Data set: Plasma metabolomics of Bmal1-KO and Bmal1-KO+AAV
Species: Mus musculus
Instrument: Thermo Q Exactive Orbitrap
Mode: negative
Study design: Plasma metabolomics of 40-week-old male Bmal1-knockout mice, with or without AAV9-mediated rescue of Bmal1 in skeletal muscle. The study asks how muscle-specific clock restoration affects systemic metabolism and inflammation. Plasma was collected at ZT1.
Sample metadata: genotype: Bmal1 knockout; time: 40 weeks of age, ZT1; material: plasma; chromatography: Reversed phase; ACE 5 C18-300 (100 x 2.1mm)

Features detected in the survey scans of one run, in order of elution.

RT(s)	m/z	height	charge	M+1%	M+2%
53	192.033	9.8e4	-	-	-
53	234.848	9.3e4	-	-	-
53	289.963	8.8e4	-	-	-
53	336.141	8.5e4	-	-	-
53	231.027	8.5e4	-	-	-
53	180.034	3.2e5	-	-	-
53	349.919	1.7e5	-	-	-
53	222.933	1.3e5	-	-	-
53	269.088	1.1e5	-	-	-
53	394.746	1.0e5	-	-	-
54	200.965	6.1e5	-	-	-
54	286.955	2.7e5	-	-	-
54	286.861	1.5e5	-	-	-
54	228.902	1.5e5	-	-	-
54	170.944	1.3e5	-	-	-
54	107.023	9.5e4	-	-	-
54	110.976	7.3e5	-	-	-
54	228.996	5.4e5	-	-	-
54	191.056	5.4e5	-	-	-
54	300.038	2.4e5	-	-	-
54	114.019	1.8e5	-	-	-
54	183.007	1.6e5	-	-	-
54	189.989	1.3e5	-	-	-
54	321.077	1.1e5	-	-	-
54	236.855	8.6e4	-	-	-
54	319.079	3.1e5	-	-	-
54	255.072	2.7e5	-	-	-
54	154.919	2.2e5	-	-	-
54	207.004	1.6e5	-	-	-
54	293.069	1.0e5	-	-	-
54	131.010	9.8e4	-	-	-
54	648.818	1.2e5	-	-	-
54	722.750	9.2e4	-	-	-
54	532.902	3.3e5	-	-	-
54	590.861	2.3e5	-	-	-
54	606.834	2.2e5	-	-	-
54	134.895	2.1e5	-	-	-
54	588.862	2.0e5	-	-	-
54	508.922	1.9e5	-	-	-
54	548.875	1.6e5	-	-	-
54	664.794	1.2e5	-	-	-
54	608.832	9.7e4	-	-	-
54	454.959	9.3e4	-	-	-
55	472.946	6.0e5	-	-	-
55	132.967	5.7e5	-	-	-
55	184.986	4.2e5	-	-	-
55	416.985	3.8e5	-	-	-
55	488.920	2.3e5	-	-	-
55	275.054	2.0e5	-	-	-
55	546.878	1.5e5	-	-	-
55	394.183	1.2e5	-	-	-
55	166.975	1.2e5	-	-	-
55	604.837	1.1e5	-	-	-
55	452.142	1.0e5	-	-	-
55	156.915	9.0e4	-	-	-
55	650.817	8.5e4	-	-	-
55	474.943	4.2e5	-	-	-
55	466.939	3.8e5	1	9	77
55	737.047	3.0e5	1	25	-
55	530.904	2.9e5	-	-	-
55	134.964	2.1e5	-	-	-
55	490.917	1.8e5	-	-	-
55	592.858	1.3e5	-	-	-
55	795.006	1.1e5	-	-	-
55	526.893	1.0e5	-	-	-
55	482.043	9.7e4	-	-	-
55	408.979	7.9e5	1	15	44
55	715.064	3.8e5	1	28	-
55	430.960	3.0e5	1	11	43
55	731.037	2.2e5	-	-	-
55	753.022	2.0e5	-	-	-
55	510.920	1.6e5	-	-	-
55	225.021	1.4e5	-	-	-
55	524.896	1.3e5	-	-	-
55	189.021	1.1e5	-	-	-
55	476.940	1.0e5	-	-	-
55	136.892	9.3e4	-	-	-
55	233.077	5.1e5	-	-	-
55	223.024	3.7e5	-	-	-
55	159.077	1.8e5	-	-	-
55	320.076	1.4e5	-	-	-
55	388.996	1.3e5	-	-	-
55	203.067	1.1e5	-	-	-
55	521.086	1.1e5	-	-	-
55	810.980	1.1e5	-	-	-
55	460.061	1.0e5	-	-	-
55	701.070	9.5e4	-	-	-
55	158.014	9.2e4	-	-	-
55	690.080	9.1e4	-	-	-
55	693.083	8.0e5	1	18	-
55	386.998	3.3e5	-	-	-
55	159.011	3.1e5	-	-	-
55	985.173	2.1e5	1	40	-
55	143.046	9.8e4	-	-	-
55	543.069	8.9e4	-	-	-
55	712.061	8.8e4	-	-	-
56	367.104	7.1e5	1	19	-
56	687.074	4.3e5	1	26	-
56	709.057	3.3e5	1	25	-
56	298.093	2.4e5	-	-	-
56	366.107	2.2e5	-	-	-
56	263.058	4.8e5	-	-	-
56	433.015	1.4e5	-	-	-
56	347.074	1.3e5	-	-	-
56	238.039	1.3e5	-	-	-
56	233.026	1.0e5	-	-	-
56	377.084	7.4e5	1	15	30
56	665.093	5.4e5	1	23	-
56	425.043	2.7e5	-	-	-
56	349.040	2.3e5	-	-	-
56	331.038	1.9e5	-	-	-
56	438.078	1.7e5	-	-	-
56	964.193	1.6e5	-	-	-
56	152.986	1.5e5	-	-	-
56	288.055	9.5e4	-	-	-
56	643.111	6.9e5	1	29	15
56	262.060	1.3e5	-	-	-
56	979.163	1.2e5	-	-	-
56	337.095	1.2e5	-	-	-
56	387.114	1.0e5	-	-	-
56	111.020	2.8e5	-	-	-
56	174.040	1.3e5	-	-	-
56	260.073	1.1e5	-	-	-
56	546.056	1.0e5	-	-	-
57	403.062	5.4e5	-	-	-
57	258.074	4.3e5	-	-	-
57	133.992	4.2e5	-	-	-
57	330.044	2.8e5	-	-	-
57	190.036	1.8e5	-	-	-
57	957.182	1.6e5	-	-	-
57	177.004	1.4e5	-	-	-
57	283.953	1.3e5	-	-	-
57	287.053	6.3e5	-	-	-
57	373.001	3.6e5	-	-	-
57	524.074	3.0e5	-	-	-
57	277.038	2.8e5	-	-	-
57	802.168	1.9e5	-	-	-
57	796.162	1.8e5	-	-	-
57	247.976	1.3e5	-	-	-
57	102.019	1.2e5	-	-	-
57	526.073	1.2e5	-	-	-
57	281.957	1.1e5	-	-	-
57	229.011	2.1e5	-	-	-
57	245.980	2.1e5	-	-	-
57	189.052	1.5e5	-	-	-
57	758.205	6.4e5	-	-	-
57	466.118	5.1e5	-	-	-
57	597.185	1.2e5	-	-	-
57	540.047	1.2e5	-	-	-
57	553.223	1.2e5	-	-	-
57	460.109	1.1e5	-	-	-
57	188.021	7.0e5	-	-	-
57	160.061	4.9e5	-	-	-
57	168.036	4.3e5	-	-	-
57	780.188	3.8e5	1	31	-
57	237.048	2.5e5	-	-	-
57	198.049	1.7e5	-	-	-
58	161.009	7.4e5	-	-	-
58	200.953	2.9e5	-	-	-
58	241.047	1.7e5	-	-	-
58	209.029	1.3e5	-	-	-
58	341.998	4.5e5	-	-	-
58	203.104	3.0e5	-	-	-
58	133.081	2.6e5	-	-	-
58	216.070	2.6e5	-	-	-
58	187.072	2.1e5	-	-	-
58	291.499	2.0e5	-	-	-
58	759.210	2.0e5	-	-	-
58	295.091	1.3e5	-	-	-
58	629.107	4.2e5	1	26	-
58	110.958	1.8e5	-	-	-
58	114.056	3.3e5	-	-	-
58	636.085	2.6e5	1	46	-
58	290.659	2.5e5	-	-	-
58	245.077	2.3e5	-	-	-
58	714.242	2.2e5	1	35	-
58	190.018	7.3e5	-	-	-
58	261.073	6.0e5	-	-	-
58	289.069	4.6e5	-	-	-
58	607.128	4.1e5	1	37	-
58	274.105	3.7e5	-	-	-
58	658.065	2.7e5	-	-	-
58	158.046	1.6e5	-	-	-
59	112.040	7.0e5	-	-	-
59	157.098	2.3e5	-	-	-
59	86.024	2.0e5	-	-	-
59	72.897	1.7e5	-	-	-
59	183.007	1.3e5	-	-	-
59	659.078	1.3e5	-	-	-
59	103.003	3.8e5	-	-	-
59	246.061	2.2e5	-	-	-
59	898.246	2.5e5	-	-	-
59	943.195	1.6e5	-	-	-
59	159.114	1.4e5	-	-	-
59	88.036	1.2e5	-	-	-
59	651.096	1.7e5	-	-	-
59	243.028	9.2e4	-	-	-
59	584.175	5.1e5	1	34	-
59	921.229	2.1e5	-	-	-
59	188.104	1.5e5	-	-	-
